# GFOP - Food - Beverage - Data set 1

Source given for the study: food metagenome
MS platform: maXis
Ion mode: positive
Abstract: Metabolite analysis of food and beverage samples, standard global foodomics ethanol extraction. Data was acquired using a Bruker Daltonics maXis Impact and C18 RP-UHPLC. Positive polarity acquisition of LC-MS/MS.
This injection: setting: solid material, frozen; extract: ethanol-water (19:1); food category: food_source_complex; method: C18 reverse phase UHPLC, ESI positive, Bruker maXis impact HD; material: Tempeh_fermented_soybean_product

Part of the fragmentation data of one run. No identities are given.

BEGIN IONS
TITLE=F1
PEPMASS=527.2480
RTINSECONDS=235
527.249 999
335.097 169
525.234 116
353.120 95
525.200 55
END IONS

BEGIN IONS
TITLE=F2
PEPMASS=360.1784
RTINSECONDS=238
360.179 999
342.171 125
151.038 47
END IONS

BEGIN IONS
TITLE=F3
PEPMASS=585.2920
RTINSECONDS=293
221.092 999
120.080 763
184.133 441
146.059 201
156.138 169
127.110 149
177.101 148
222.094 112
203.082 105
121.084 75
404.218 70
329.187 69
303.208 67
185.136 54
118.065 44
103.055 37
164.068 34
405.219 33
282.114 29
178.104 28
304.212 26
186.056 20
END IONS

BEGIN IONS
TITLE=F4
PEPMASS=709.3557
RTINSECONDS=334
147.076 999
146.059 743
203.081 571
130.049 431
198.149 254
366.143 230
310.147 194
343.200 168
219.078 164
293.128 160
400.221 159
217.098 154
338.145 140
709.353 133
170.153 120
367.159 116
281.128 112
204.085 106
512.219 104
193.098 91
264.099 88
563.279 82
END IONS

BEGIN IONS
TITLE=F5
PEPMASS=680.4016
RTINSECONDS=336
680.402 999
310.177 431
455.229 312
146.060 256
336.155 186
371.234 154
129.102 104
456.233 95
274.154 90
198.185 82
245.128 72
311.178 69
226.180 68
410.209 62
290.149 60
228.102 46
372.237 44
293.151 43
84.081 34
273.126 30
147.063 29
398.208 27
END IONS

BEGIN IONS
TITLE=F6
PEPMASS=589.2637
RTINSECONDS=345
589.264 999
426.200 255
561.269 201
325.192 171
427.205 92
481.087 66
562.284 61
458.243 50
END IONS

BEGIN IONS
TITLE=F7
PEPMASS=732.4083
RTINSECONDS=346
732.409 999
466.209 106
146.060 49
222.185 41
467.214 30
285.137 28
321.157 24
438.216 23
449.180 17
483.233 15
250.181 13
305.112 12
279.135 11
690.388 11
421.187 11
715.384 10
439.216 10
395.235 10
214.104 9
687.394 9
299.134 8
322.159 8
END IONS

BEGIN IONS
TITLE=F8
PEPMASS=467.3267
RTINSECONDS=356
175.123 999
275.200 162
176.126 123
235.170 97
145.099 66
217.156 65
147.116 62
131.087 59
133.103 59
257.188 53
93.071 48
121.099 42
119.087 42
105.068 30
107.086 28
159.117 26
199.151 25
276.204 25
239.181 24
161.129 24
135.117 21
171.109 21
END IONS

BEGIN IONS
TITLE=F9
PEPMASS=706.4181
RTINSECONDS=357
706.417 999
310.176 473
146.059 379
455.229 368
336.153 283
274.154 181
397.249 150
311.181 141
456.229 135
245.127 132
224.200 130
129.101 108
704.395 94
649.264 93
147.062 82
293.159 76
252.199 73
290.148 72
438.201 70
175.121 65
273.122 62
337.156 55
END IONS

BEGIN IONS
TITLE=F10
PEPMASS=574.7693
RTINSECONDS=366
481.086 999
279.038 394
563.262 249
425.097 232
127.038 222
563.765 178
482.087 175
564.263 89
335.030 82
175.145 70
189.165 68
215.182 66
159.118 65
426.100 57
541.119 55
161.134 50
173.132 50
219.017 50
383.087 49
456.203 49
261.028 48
135.116 48
END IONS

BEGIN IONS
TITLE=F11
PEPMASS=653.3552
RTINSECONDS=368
146.060 999
247.107 567
428.182 280
282.113 266
283.128 228
198.185 227
219.113 146
226.178 118
383.159 104
371.161 100
120.080 98
147.063 96
182.081 93
265.087 93
248.108 91
371.231 88
72.080 81
118.064 79
236.104 75
309.110 74
299.138 73
400.188 72
END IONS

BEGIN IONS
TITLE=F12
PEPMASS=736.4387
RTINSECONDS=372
736.441 999
466.207 129
146.061 37
467.210 33
285.135 32
438.210 26
226.211 24
449.183 24
321.156 23
421.189 16
439.230 12
147.066 11
718.418 11
188.082 11
254.211 11
483.241 10
305.116 10
112.084 10
709.446 9
399.259 9
279.132 8
719.415 8
END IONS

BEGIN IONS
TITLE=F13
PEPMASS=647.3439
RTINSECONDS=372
146.060 999
180.139 602
259.145 552
208.133 511
282.112 468
231.150 286
383.197 268
275.138 264
647.345 252
321.146 220
353.182 204
299.139 192
120.079 183
86.096 182
295.164 176
270.111 160
440.223 151
147.065 137
203.156 120
327.131 120
265.089 114
327.209 113
END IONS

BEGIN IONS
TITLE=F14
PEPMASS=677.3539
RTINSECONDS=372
146.060 999
247.107 726
428.182 442
222.185 331
282.114 284
283.125 211
219.112 162
383.160 149
371.160 114
248.110 103
250.181 102
395.234 98
429.188 95
263.103 93
182.080 86
309.109 76
400.187 76
270.114 70
223.188 66
120.079 64
147.063 63
118.064 61
END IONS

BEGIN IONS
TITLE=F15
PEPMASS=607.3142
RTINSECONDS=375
146.059 999
203.081 261
282.115 176
265.085 137
196.169 128
384.154 123
236.107 122
224.164 97
120.079 94
147.062 85
327.133 82
293.127 79
118.064 78
339.134 70
219.075 68
369.217 52
182.080 48
217.097 48
283.114 39
266.085 38
264.105 36
366.143 33
END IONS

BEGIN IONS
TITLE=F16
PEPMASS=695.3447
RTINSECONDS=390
146.060 999
247.108 664
428.182 465
120.080 312
293.126 273
282.116 253
309.121 228
283.127 150
194.154 147
474.203 144
429.183 117
265.091 115
383.166 115
219.112 107
446.207 103
224.204 101
104.107 97
329.149 95
147.067 95
222.148 94
252.196 93
299.136 86
END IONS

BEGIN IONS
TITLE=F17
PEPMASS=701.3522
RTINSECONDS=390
701.351 999
538.286 58
393.252 50
673.359 43
104.105 31
450.157 23
657.328 23
494.267 20
146.061 20
END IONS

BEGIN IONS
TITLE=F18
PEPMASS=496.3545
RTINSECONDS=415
184.073 999
236.149 194
185.077 71
125.000 64
407.282 38
237.152 32
86.098 21
END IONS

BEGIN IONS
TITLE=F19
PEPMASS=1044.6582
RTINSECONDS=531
1044.658 999
1023.692 5
END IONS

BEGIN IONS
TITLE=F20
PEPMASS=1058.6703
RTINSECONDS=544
1058.673 999
1058.501 16
END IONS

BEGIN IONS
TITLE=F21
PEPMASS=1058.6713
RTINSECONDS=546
1058.673 999
1058.461 13
END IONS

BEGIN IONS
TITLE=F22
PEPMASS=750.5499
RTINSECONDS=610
750.549 999
606.556 19
184.072 9
605.538 8
607.558 8
END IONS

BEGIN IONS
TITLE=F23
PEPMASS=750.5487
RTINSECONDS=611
750.549 999
606.557 55
605.564 17
184.071 17
570.482 14
607.573 13
END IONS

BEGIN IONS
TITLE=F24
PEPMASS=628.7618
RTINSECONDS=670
628.759 999
411.351 105
END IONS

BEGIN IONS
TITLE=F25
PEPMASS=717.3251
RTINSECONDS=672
549.413 999
550.417 380
383.316 130
405.296 79
327.255 67
551.425 57
384.318 53
349.234 39
328.254 20
127.113 20
END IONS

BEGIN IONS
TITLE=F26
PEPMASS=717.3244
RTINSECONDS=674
549.410 999
550.418 366
411.345 104
327.259 58
433.332 52
549.310 50
551.414 43
383.307 42
299.219 41
349.238 41
END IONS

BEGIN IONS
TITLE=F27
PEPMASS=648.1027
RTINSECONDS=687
648.106 999
265.176 69
632.100 48
632.422 41
END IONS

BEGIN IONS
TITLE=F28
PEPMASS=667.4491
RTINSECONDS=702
667.790 999
667.449 860
666.770 418
667.103 409
END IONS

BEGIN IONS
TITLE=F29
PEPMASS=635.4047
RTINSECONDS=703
577.443 999
578.454 288
80.948 197
82.945 138
355.284 70
377.264 62
579.451 61
383.311 57
633.436 50
433.322 42
END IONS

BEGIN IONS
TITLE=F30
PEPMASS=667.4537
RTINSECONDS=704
667.785 999
667.452 893
667.102 364
666.770 346
END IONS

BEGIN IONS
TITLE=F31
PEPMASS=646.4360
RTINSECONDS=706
577.444 999
578.448 363
355.282 117
439.373 115
579.445 75
183.176 53
356.286 51
440.384 50
90.978 48
END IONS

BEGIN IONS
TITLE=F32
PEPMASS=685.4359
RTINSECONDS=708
685.436 999
685.242 6
END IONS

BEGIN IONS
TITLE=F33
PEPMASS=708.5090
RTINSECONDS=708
607.391 999
663.453 894
551.329 875
495.268 655
664.460 462
608.393 442
552.334 405
496.268 164
439.206 116
609.399 60
665.448 58
497.271 44
708.510 42
440.207 38
705.460 34
553.337 31
705.552 24
END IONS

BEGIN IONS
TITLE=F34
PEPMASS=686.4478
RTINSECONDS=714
686.450 999
671.114 41
END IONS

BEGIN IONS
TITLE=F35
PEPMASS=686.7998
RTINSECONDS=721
686.798 999
615.493 160
616.505 144
409.766 58
683.432 56
END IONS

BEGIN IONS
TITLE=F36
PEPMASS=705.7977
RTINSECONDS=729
705.802 999
703.548 487
641.512 449
642.516 159
503.381 66
533.324 65
561.441 65
383.315 57
690.138 53
END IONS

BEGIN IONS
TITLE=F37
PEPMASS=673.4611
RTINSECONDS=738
605.476 999
606.482 401
405.298 122
383.316 98
607.483 74
440.379 35
183.173 34
439.376 32
406.301 29
605.338 28
461.366 27
411.347 26
90.977 20
END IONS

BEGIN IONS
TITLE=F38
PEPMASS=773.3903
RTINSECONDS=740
605.477 999
606.478 340
607.486 107
405.297 98
383.318 82
439.376 62
433.329 50
461.364 44
605.383 40
462.365 31
384.327 31
END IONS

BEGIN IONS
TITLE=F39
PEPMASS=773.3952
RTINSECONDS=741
605.476 999
606.476 335
383.316 163
405.296 94
439.376 70
607.480 55
END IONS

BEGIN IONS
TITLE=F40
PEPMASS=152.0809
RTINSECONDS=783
116.971 999
118.967 364
117.979 309
126.966 197
57.938 133
102.958 94
128.960 82
119.974 74
127.976 59
148.963 49
59.933 45
135.990 43
116.948 41
60.941 37
103.950 31
120.947 31
END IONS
